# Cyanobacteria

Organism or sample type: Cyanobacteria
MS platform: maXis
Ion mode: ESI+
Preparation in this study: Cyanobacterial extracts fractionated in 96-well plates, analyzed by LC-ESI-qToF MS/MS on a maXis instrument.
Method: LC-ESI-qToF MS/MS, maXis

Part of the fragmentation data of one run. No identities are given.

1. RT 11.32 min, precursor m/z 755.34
|| Mass || rel. int. ||
|| 265.81 || 2 ||
|| 693.93 || 4 ||
|| 694.93 || 8 ||
|| 695.93 || 4 ||
|| 708.95 || 5 ||
|| 709.96 || 37 ||
|| 710.95 || 100 ||
|| 711.96 || 55 ||
|| 712.95 || 21 ||
|| 713.95 || 3 ||
|| 750.96 || 2 ||
|| 752.96 || 3 ||
|| 753.11 || 2 ||
|| 755.00 || 4 ||

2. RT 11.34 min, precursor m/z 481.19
|| Mass || rel. int. ||
|| 52.32 || 6 ||
|| 202.14 || 6 ||
|| 275.00 || 6 ||
|| 394.89 || 5 ||
|| 409.05 || 6 ||
|| 441.03 || 25 ||
|| 442.03 || 13 ||
|| 462.76 || 5 ||
|| 477.98 || 5 ||
|| 478.05 || 7 ||
|| 478.96 || 5 ||
|| 480.97 || 100 ||
|| 481.06 || 5 ||
|| 481.52 || 6 ||

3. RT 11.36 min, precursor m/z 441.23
|| Mass || rel. int. ||
|| 221.26 || 6 ||
|| 226.99 || 6 ||
|| 270.82 || 6 ||
|| 292.97 || 6 ||
|| 370.94 || 7 ||
|| 403.32 || 6 ||
|| 437.97 || 18 ||
|| 438.24 || 75 ||
|| 438.97 || 12 ||
|| 439.24 || 53 ||
|| 441.03 || 100 ||
|| 441.18 || 6 ||
|| 441.25 || 7 ||
|| 441.50 || 11 ||

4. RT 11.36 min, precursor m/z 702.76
|| Mass || rel. int. ||
|| 158.87 || 50 ||
|| 226.82 || 100 ||
|| 288.92 || 25 ||
|| 344.95 || 54 ||
|| 360.92 || 21 ||
|| 362.71 || 31 ||
|| 400.98 || 24 ||
|| 430.65 || 97 ||
|| 432.67 || 19 ||
|| 498.60 || 46 ||
|| 499.61 || 20 ||
|| 566.55 || 28 ||
|| 700.98 || 36 ||
|| 702.98 || 16 ||

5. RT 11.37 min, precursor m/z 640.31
|| Mass || rel. int. ||
|| 208.91 || 15 ||
|| 226.81 || 31 ||
|| 256.94 || 14 ||
|| 265.81 || 15 ||
|| 306.72 || 15 ||
|| 430.65 || 13 ||
|| 521.27 || 18 ||
|| 568.98 || 23 ||
|| 587.08 || 14 ||
|| 638.29 || 21 ||
|| 638.70 || 13 ||
|| 640.03 || 100 ||
|| 640.19 || 29 ||
|| 640.56 || 23 ||

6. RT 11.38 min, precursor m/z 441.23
|| Mass || rel. int. ||
|| 147.98 || 5 ||
|| 271.00 || 5 ||
|| 274.95 || 8 ||
|| 280.04 || 5 ||
|| 307.47 || 6 ||
|| 437.21 || 4 ||
|| 437.37 || 5 ||
|| 437.98 || 22 ||
|| 438.24 || 77 ||
|| 438.38 || 6 ||
|| 438.98 || 5 ||
|| 439.24 || 49 ||
|| 441.03 || 100 ||
|| 441.50 || 15 ||

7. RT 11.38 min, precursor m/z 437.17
|| Mass || rel. int. ||
|| 167.57 || 8 ||
|| 184.77 || 17 ||
|| 201.09 || 7 ||
|| 216.79 || 6 ||
|| 278.97 || 6 ||
|| 346.96 || 7 ||
|| 352.18 || 6 ||
|| 370.01 || 7 ||
|| 392.97 || 7 ||
|| 433.95 || 8 ||
|| 434.99 || 6 ||
|| 435.02 || 7 ||
|| 435.11 || 6 ||
|| 436.98 || 100 ||

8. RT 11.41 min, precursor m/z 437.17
|| Mass || rel. int. ||
|| 133.00 || 6 ||
|| 162.90 || 6 ||
|| 174.97 || 5 ||
|| 184.78 || 12 ||
|| 185.77 || 5 ||
|| 189.24 || 7 ||
|| 289.81 || 6 ||
|| 320.66 || 7 ||
|| 370.94 || 9 ||
|| 374.98 || 7 ||
|| 434.02 || 12 ||
|| 436.87 || 9 ||
|| 436.97 || 100 ||
|| 437.05 || 7 ||

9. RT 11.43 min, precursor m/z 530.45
|| Mass || rel. int. ||
|| 158.87 || 12 ||
|| 226.82 || 23 ||
|| 227.82 || 5 ||
|| 270.99 || 5 ||
|| 275.27 || 7 ||
|| 294.77 || 5 ||
|| 300.90 || 6 ||
|| 314.97 || 7 ||
|| 346.96 || 7 ||
|| 352.69 || 5 ||
|| 374.90 || 5 ||
|| 485.49 || 6 ||
|| 528.23 || 15 ||
|| 530.21 || 100 ||

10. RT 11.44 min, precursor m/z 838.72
|| Mass || rel. int. ||
|| 226.82 || 100 ||
|| 227.82 || 23 ||
|| 294.75 || 15 ||
|| 362.71 || 13 ||
|| 430.66 || 19 ||
|| 498.59 || 12 ||
|| 566.55 || 12 ||
|| 567.55 || 10 ||
|| 634.49 || 22 ||
|| 702.44 || 27 ||
|| 771.02 || 14 ||
|| 795.24 || 11 ||
|| 838.99 || 11 ||
|| 839.04 || 13 ||

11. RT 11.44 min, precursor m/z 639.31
|| Mass || rel. int. ||
|| 129.10 || 9 ||
|| 158.87 || 9 ||
|| 197.85 || 7 ||
|| 226.81 || 23 ||
|| 242.97 || 12 ||
|| 270.98 || 9 ||
|| 283.09 || 11 ||
|| 430.66 || 12 ||
|| 568.97 || 18 ||
|| 583.03 || 8 ||
|| 608.01 || 8 ||
|| 637.01 || 12 ||
|| 639.02 || 100 ||
|| 639.09 || 9 ||

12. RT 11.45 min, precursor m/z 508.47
|| Mass || rel. int. ||
|| 102.03 || 1 ||
|| 256.11 || 6 ||
|| 257.11 || 1 ||
|| 284.12 || 4 ||
|| 285.12 || 1 ||
|| 306.71 || 1 ||
|| 372.76 || 1 ||
|| 436.97 || 2 ||
|| 441.03 || 2 ||
|| 469.04 || 1 ||
|| 506.04 || 1 ||
|| 506.23 || 2 ||
|| 508.24 || 100 ||
|| 508.50 || 2 ||
